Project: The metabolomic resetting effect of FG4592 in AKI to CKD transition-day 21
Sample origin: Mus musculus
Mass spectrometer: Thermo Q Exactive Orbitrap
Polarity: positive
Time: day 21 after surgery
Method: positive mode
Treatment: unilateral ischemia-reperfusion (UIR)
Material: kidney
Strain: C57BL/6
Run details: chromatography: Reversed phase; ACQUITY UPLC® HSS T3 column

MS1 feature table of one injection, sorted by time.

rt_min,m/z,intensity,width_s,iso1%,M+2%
3.58,152.1,3.0e5,19,-,-
3.58,179.1,2.0e5,16,-,-
3.58,211.1,2.0e5,12,-,-
3.58,194.1,2.0e5,12,-,-
3.60,183.1,2.1e6,11,-,-
3.60,113.0,1.6e6,6,-,-
3.60,147.0,1.3e6,6,12,-
3.60,160.0,8.1e5,8,-,-
3.60,107.1,4.9e5,15,-,-
3.60,137.1,4.7e5,6,-,-
3.60,166.1,4.5e5,6,-,-
3.60,153.1,4.1e5,36,-,-
3.60,234.1,3.8e5,18,20,-
3.60,187.1,2.9e5,12,-,-
3.60,344.1,2.9e5,18,-,-
3.60,169.1,2.8e5,30,-,-
3.60,121.1,2.6e5,10,-,-
3.60,84.1,2.3e5,43,-,-
3.60,141.1,1.5e5,21,-,-
3.63,147.0,1.1e6,8,14,-
3.63,143.0,1.0e6,33,-,-
3.63,119.1,7.6e5,18,-,-
3.63,166.1,4.6e5,6,-,-
3.63,146.1,3.7e5,14,-,-
3.63,460.2,2.4e5,8,-,-
3.63,160.1,2.1e5,9,-,-
3.63,204.1,1.9e5,12,-,-
3.63,174.1,1.8e5,42,-,-
3.65,123.1,1.8e6,8,-,-
3.65,104.1,1.6e6,34,-,-
3.65,144.1,9.5e5,19,-,-
3.65,127.1,8.1e5,9,-,-
3.65,137.1,4.3e5,6,-,-
3.65,158.1,4.1e5,39,-,-
3.65,249.1,2.9e5,21,-,-
3.65,152.1,2.9e5,32,-,-
3.65,322.1,2.2e5,12,-,-
3.65,179.1,1.9e5,15,-,-
3.65,229.2,1.8e5,9,-,-
3.65,232.1,1.7e5,9,-,-
3.65,176.1,1.7e5,74,-,-
3.65,221.2,1.6e5,15,-,-
3.65,163.1,1.5e5,12,-,-
3.68,128.1,3.3e5,26,-,-
3.68,98.1,2.6e5,113,-,-
3.68,163.0,2.0e5,15,-,-
3.68,188.1,1.5e5,39,-,-
3.70,116.1,9.8e5,6,-,-
3.70,144.1,9.7e5,15,-,-
3.70,130.1,7.7e5,20,-,-
3.70,144.1,6.0e5,10,-,-
3.70,138.1,4.7e5,22,-,-
3.70,169.1,2.4e5,9,-,-
3.70,264.1,1.5e5,9,-,-
3.73,150.0,2.5e6,6,-,-
3.73,145.1,2.3e6,12,-,-
3.73,113.0,1.8e6,21,-,-
3.73,132.1,6.9e5,33,-,-
3.73,245.0,6.0e5,7,-,-
3.73,115.0,6.0e5,51,-,-
3.73,155.1,3.6e5,33,-,-
3.73,165.1,3.1e5,8,-,-
3.73,168.1,2.3e5,33,-,-
3.73,226.1,2.1e5,12,-,-
3.73,143.1,1.8e5,43,-,-
3.73,181.0,1.6e5,9,-,-
3.75,127.0,2.2e6,9,-,-
3.75,101.1,1.8e6,18,-,-
3.75,102.1,1.6e6,11,-,-
3.75,126.1,7.5e5,27,-,-
3.75,83.1,4.7e5,55,-,-
3.75,134.0,3.3e5,10,-,-
3.75,142.1,2.3e5,46,-,-
3.75,112.1,2.3e5,57,-,-
3.75,182.0,2.0e5,7,-,-
3.75,228.2,1.5e5,13,-,-
3.75,176.1,1.5e5,57,-,-
3.78,122.0,1.5e6,14,-,-
3.78,128.1,1.2e6,36,-,-
3.78,245.0,6.1e5,8,-,-
3.78,104.0,4.3e5,14,-,-
3.78,351.9,4.2e5,10,-,-
3.78,244.0,3.1e5,12,-,-
3.78,187.1,2.9e5,6,-,-
3.78,200.0,2.8e5,17,-,-
3.78,120.1,2.7e5,38,-,-
3.78,229.0,1.6e5,10,-,-
3.78,247.0,1.5e5,14,-,-
3.80,127.0,2.1e6,6,-,-
3.80,164.1,1.5e5,14,-,-
3.83,145.0,2.4e6,15,-,-
3.83,218.1,1.9e6,17,8,-
3.83,160.0,7.8e5,13,15,-
3.83,206.1,3.4e5,10,-,-
3.83,219.1,2.3e5,19,-,-
3.83,170.1,1.8e5,23,-,-
3.85,123.1,1.7e6,27,-,-
3.85,133.1,1.1e6,12,-,-
3.85,179.1,2.1e5,32,-,-
3.88,171.1,2.1e6,11,-,-
3.88,160.0,7.9e5,16,-,-
3.88,224.1,6.8e5,15,-,-
3.88,182.1,5.5e5,13,-,-
3.88,151.1,4.5e5,6,-,-
3.88,187.1,2.8e5,18,-,-
3.88,211.1,1.9e5,88,-,-
3.90,133.1,1.2e6,11,-,-
3.90,160.0,8.4e5,7,-,-
3.90,138.1,4.2e5,22,-,-
3.90,135.1,2.7e5,18,-,-
3.90,217.1,2.5e5,13,-,-
3.90,112.1,2.2e5,42,-,-
3.90,174.1,2.2e5,39,-,-
3.90,135.0,1.5e5,13,-,-
3.93,153.1,4.1e5,39,-,-
3.93,166.1,3.9e5,9,-,-
3.93,220.1,1.6e5,17,-,-
3.95,126.1,7.5e5,12,-,-
3.95,107.1,5.3e5,24,-,-
3.98,205.1,2.7e6,24,13,-
3.98,127.0,2.3e6,12,16,18
3.98,143.0,1.0e6,10,-,-
3.98,124.0,9.3e5,500,-,-
3.98,160.0,8.2e5,14,-,-
3.98,264.1,6.0e5,18,11,-
3.98,237.2,5.3e5,14,-,-
3.98,146.1,4.2e5,27,-,-
3.98,158.1,4.1e5,39,19,-
3.98,139.1,2.1e5,15,-,-
3.98,122.1,2.1e5,128,-,-
3.98,117.1,1.8e5,15,-,-
3.98,140.0,1.6e5,60,-,-
3.98,148.1,1.6e5,15,-,-
4.00,102.1,1.7e6,9,7,-
4.00,144.1,8.7e5,21,-,-
4.00,193.0,4.9e5,288,-,-
4.00,221.1,4.8e5,17,-,-
4.00,140.1,3.4e5,24,-,-
4.00,182.1,2.7e5,6,-,-
4.00,125.1,2.3e5,42,-,-
4.00,128.0,2.3e5,39,-,-
4.00,246.1,2.1e5,19,-,-
4.00,162.1,2.0e5,80,-,-
4.00,168.1,1.9e5,22,-,-
4.00,103.0,1.9e5,66,-,-
4.00,231.2,1.8e5,6,-,-
4.00,143.1,1.7e5,42,-,-
4.03,410.3,8.0e5,9,27,-
4.03,114.1,5.9e5,7,-,-
4.03,136.1,3.2e5,7,-,-
4.03,133.1,2.4e5,11,-,-
4.03,174.1,1.6e5,88,-,-
4.05,145.0,2.5e6,13,-,-
4.05,130.1,5.3e5,6,-,-
4.05,115.1,3.0e5,56,-,-
4.05,123.0,2.5e5,7,-,-
4.05,194.1,2.0e5,11,-,-
4.05,204.1,1.9e5,42,-,-
4.08,127.1,7.5e5,6,-,-
4.08,144.1,6.3e5,15,-,-
4.08,160.1,3.8e5,21,-,-
4.08,194.1,3.2e5,10,-,-
4.08,117.0,2.2e5,6,-,-
4.08,143.1,2.0e5,27,-,-
4.10,132.0,5.5e5,44,-,-
4.10,151.1,4.9e5,25,-,-
4.10,162.1,1.5e5,72,-,-
4.13,123.1,1.6e6,30,-,-
4.13,102.1,1.1e6,12,-,-
4.13,143.0,9.8e5,13,-,-
4.13,130.1,6.6e5,37,-,-
4.13,142.1,2.7e5,21,-,-
4.13,119.0,2.6e5,6,-,-
4.13,185.1,2.1e5,6,-,-
4.13,139.0,2.1e5,23,-,-
4.13,167.1,1.8e5,16,-,-
4.13,100.1,1.6e5,6,-,-
4.15,204.1,3.3e5,10,-,-
4.15,156.1,3.3e5,94,-,-
4.15,140.1,3.2e5,7,-,-
4.15,169.1,2.4e5,20,-,-
4.15,154.1,2.2e5,41,-,-
4.15,149.1,1.5e5,14,-,-
4.18,145.1,2.5e6,5,-,-
4.18,171.1,1.9e6,7,-,-
4.18,104.1,1.4e6,48,-,-
4.18,160.0,1.0e6,16,-,-
4.18,126.1,8.1e5,17,-,-
4.18,177.0,7.9e5,113,-,-
4.18,194.1,7.1e5,14,-,-
4.18,107.1,5.2e5,26,-,-
4.18,119.1,5.1e5,26,-,-
4.18,99.1,4.5e5,61,-,-
4.18,137.1,4.3e5,22,-,-
4.18,170.1,1.9e5,24,-,-
4.18,217.2,1.7e5,26,-,-
4.18,141.1,1.6e5,30,-,-
4.20,127.1,6.9e5,6,-,-
4.20,138.0,3.5e5,6,-,-
4.20,182.1,2.6e5,5,-,-
